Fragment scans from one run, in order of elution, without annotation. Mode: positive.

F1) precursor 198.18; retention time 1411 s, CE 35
68.90[55], 82.93[66], 93.05[75], 94.97[45], 96.99[100], 100.01[51], 120.96[46], 128.09[54], 157.00[75], 179.99[68]

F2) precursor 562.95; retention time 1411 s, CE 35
288.29[74], 534.65[19], 544.99[100]

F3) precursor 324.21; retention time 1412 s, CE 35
268.16[100]

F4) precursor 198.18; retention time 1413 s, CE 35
69.00[27], 81.06[39], 82.96[24], 86.18[14], 92.89[13], 96.89[50], 107.03[42], 156.90[100], 180.11[38], 186.80[13]

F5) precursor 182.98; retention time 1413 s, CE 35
141.92[100]

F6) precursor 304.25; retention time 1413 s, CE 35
262.85[21], 269.24[7], 285.54[37], 286.94[100]

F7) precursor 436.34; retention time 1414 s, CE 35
127.47[5], 260.73[7], 279.12[12], 378.56[15], 389.79[11], 391.10[100], 394.97[7]

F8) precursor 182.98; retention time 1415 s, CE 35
141.92[100]

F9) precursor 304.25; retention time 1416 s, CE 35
199.03[13], 223.07[7], 245.04[8], 257.87[8], 258.92[11], 262.84[9], 263.99[26], 280.48[12], 286.13[100], 286.92[88]

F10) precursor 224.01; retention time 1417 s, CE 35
112.18[30], 153.91[43], 177.81[19], 181.87[14], 182.69[10], 205.96[8], 207.15[100]

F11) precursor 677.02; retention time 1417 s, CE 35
220.10[100], 658.49[33]

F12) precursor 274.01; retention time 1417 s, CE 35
149.10[33], 233.43[60], 244.45[100], 257.26[30]

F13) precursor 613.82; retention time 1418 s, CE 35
243.88[22], 455.45[100], 542.60[63]

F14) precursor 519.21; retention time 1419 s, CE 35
412.64[100]

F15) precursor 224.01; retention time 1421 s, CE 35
109.89[21], 139.71[6], 167.12[7], 167.81[18], 177.96[12], 181.80[6], 182.90[100], 206.15[4], 207.16[45], 207.99[17]

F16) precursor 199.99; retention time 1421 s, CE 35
158.93[100], 163.63[7], 181.98[9]

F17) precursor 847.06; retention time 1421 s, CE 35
609.65[100], 829.84[82]

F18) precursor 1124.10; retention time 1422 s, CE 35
878.28[21], 1105.88[100]

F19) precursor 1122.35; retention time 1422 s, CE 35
477.91[10], 667.14[14], 779.06[20], 784.19[13], 878.00[35], 890.19[51], 971.24[11], 990.03[100], 990.95[36], 1122.54[18]

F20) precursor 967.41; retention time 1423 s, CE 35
642.06[100]

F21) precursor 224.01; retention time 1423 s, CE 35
98.50[10], 142.10[14], 183.06[100], 206.98[7], 208.00[7], 216.37[25]

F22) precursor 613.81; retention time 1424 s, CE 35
220.83[38], 275.00[55], 330.41[100], 333.17[28], 419.20[60], 491.01[25], 578.96[46], 589.48[52]

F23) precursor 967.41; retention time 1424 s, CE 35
398.81[46], 914.05[47], 922.80[79], 941.01[47], 953.43[100]

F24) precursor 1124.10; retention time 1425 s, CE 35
653.48[100], 673.37[26], 1073.64[57]

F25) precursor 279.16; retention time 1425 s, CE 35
148.84[12], 167.00[29], 204.86[100], 232.76[7], 233.37[5], 237.04[8], 243.29[5], 261.15[8]

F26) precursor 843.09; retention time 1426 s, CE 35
304.15[100], 751.57[60]

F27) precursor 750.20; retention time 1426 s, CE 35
732.23[100]

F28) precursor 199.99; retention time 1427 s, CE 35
88.04[4], 95.98[4], 158.94[100]

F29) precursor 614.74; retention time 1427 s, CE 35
471.38[71], 487.63[64], 553.91[100]

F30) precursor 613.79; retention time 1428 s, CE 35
532.02[100]

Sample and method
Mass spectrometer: LTQ-FT (Thermo Fisher Scientific)
Sample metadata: a blank or control run
Title: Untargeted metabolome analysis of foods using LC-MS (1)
